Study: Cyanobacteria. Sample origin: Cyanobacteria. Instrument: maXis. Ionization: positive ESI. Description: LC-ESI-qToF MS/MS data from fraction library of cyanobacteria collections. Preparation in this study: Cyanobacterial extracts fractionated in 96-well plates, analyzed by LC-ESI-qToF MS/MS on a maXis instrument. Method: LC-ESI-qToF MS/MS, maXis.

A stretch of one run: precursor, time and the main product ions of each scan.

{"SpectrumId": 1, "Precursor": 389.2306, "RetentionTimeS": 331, "masses": [150.029, 195.132, 215.117, 219.120, 223.095, 270.056, 313.183, 314.180, 318.664, 327.403, 345.164, 356.190, 387.214, 389.228], "heights": [5, 4, 4, 5, 4, 5, 5, 4, 4, 5, 6, 4, 52, 100]}

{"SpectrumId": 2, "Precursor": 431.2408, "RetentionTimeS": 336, "masses": [181.081, 255.147, 266.981, 273.144, 317.146, 320.187, 327.206, 345.166, 363.022, 371.159, 383.185, 385.189, 429.221, 431.243], "heights": [16, 6, 7, 8, 6, 6, 7, 9, 6, 6, 6, 6, 8, 100]}

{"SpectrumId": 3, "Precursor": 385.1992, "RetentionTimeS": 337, "masses": [135.080, 151.094, 189.096, 208.898, 235.130, 283.723, 297.151, 307.184, 329.319, 338.898, 345.236, 377.900, 383.183, 385.196], "heights": [57, 59, 59, 68, 64, 59, 63, 59, 67, 59, 60, 61, 65, 100]}

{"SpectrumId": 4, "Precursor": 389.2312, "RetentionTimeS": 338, "masses": [196.106, 236.924, 247.130, 254.867, 295.166, 313.181, 341.886, 345.195, 347.183, 373.048, 373.235, 387.151, 387.214, 389.230], "heights": [1, 1, 1, 1, 1, 2, 1, 1, 1, 1, 1, 1, 12, 100]}

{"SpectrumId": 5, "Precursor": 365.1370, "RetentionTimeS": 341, "masses": [106.870, 162.091, 193.130, 223.009, 249.148, 256.089, 289.178, 307.186, 309.204, 310.205, 325.208, 349.237, 363.221, 365.137], "heights": [9, 10, 16, 9, 32, 9, 10, 11, 37, 11, 12, 18, 9, 100]}

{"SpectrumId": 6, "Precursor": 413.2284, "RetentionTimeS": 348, "masses": [87.027, 194.915, 267.134, 268.147, 316.055, 321.920, 353.169, 369.208, 370.877, 371.168, 373.202, 395.217, 396.228, 413.228], "heights": [8, 8, 38, 13, 8, 8, 10, 9, 11, 16, 10, 10, 13, 100]}

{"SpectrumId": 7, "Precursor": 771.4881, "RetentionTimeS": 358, "masses": [175.082, 288.926, 321.235, 348.881, 389.230, 569.776, 645.212, 658.690, 674.909, 682.131, 691.758, 732.705, 767.529, 771.485], "heights": [4, 3, 3, 3, 3, 3, 3, 3, 3, 3, 4, 3, 4, 100]}

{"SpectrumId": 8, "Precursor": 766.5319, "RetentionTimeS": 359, "masses": [152.022, 235.132, 235.160, 347.173, 371.171, 371.213, 511.442, 583.055, 628.906, 672.714, 701.211, 708.190, 724.903, 766.543], "heights": [42, 50, 38, 35, 38, 51, 38, 38, 38, 36, 44, 38, 40, 100]}

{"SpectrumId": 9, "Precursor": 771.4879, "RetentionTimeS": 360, "masses": [158.963, 226.947, 276.117, 301.071, 335.126, 385.212, 405.228, 411.050, 643.963, 644.368, 695.167, 740.358, 768.542, 771.485], "heights": [3, 2, 2, 2, 2, 2, 2, 2, 2, 2, 3, 3, 5, 100]}

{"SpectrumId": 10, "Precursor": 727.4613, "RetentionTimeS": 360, "masses": [200.100, 219.131, 292.237, 361.275, 371.220, 550.795, 557.311, 601.738, 612.803, 624.760, 641.348, 685.076, 715.310, 727.455], "heights": [5, 4, 4, 4, 5, 5, 5, 4, 4, 4, 5, 4, 4, 100]}

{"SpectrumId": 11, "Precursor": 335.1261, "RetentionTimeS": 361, "masses": [95.089, 141.076, 147.120, 149.096, 217.120, 219.114, 237.120, 258.274, 277.132, 287.881, 295.136, 319.984, 333.200, 335.126], "heights": [8, 9, 8, 8, 8, 8, 9, 14, 8, 8, 8, 9, 12, 100]}

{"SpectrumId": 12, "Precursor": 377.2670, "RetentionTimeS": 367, "masses": [68.922, 111.107, 121.098, 131.098, 146.103, 175.148, 197.129, 215.167, 233.151, 301.140, 302.147, 337.291, 375.249, 377.266], "heights": [3, 3, 3, 3, 3, 3, 4, 3, 5, 23, 5, 3, 17, 100]}
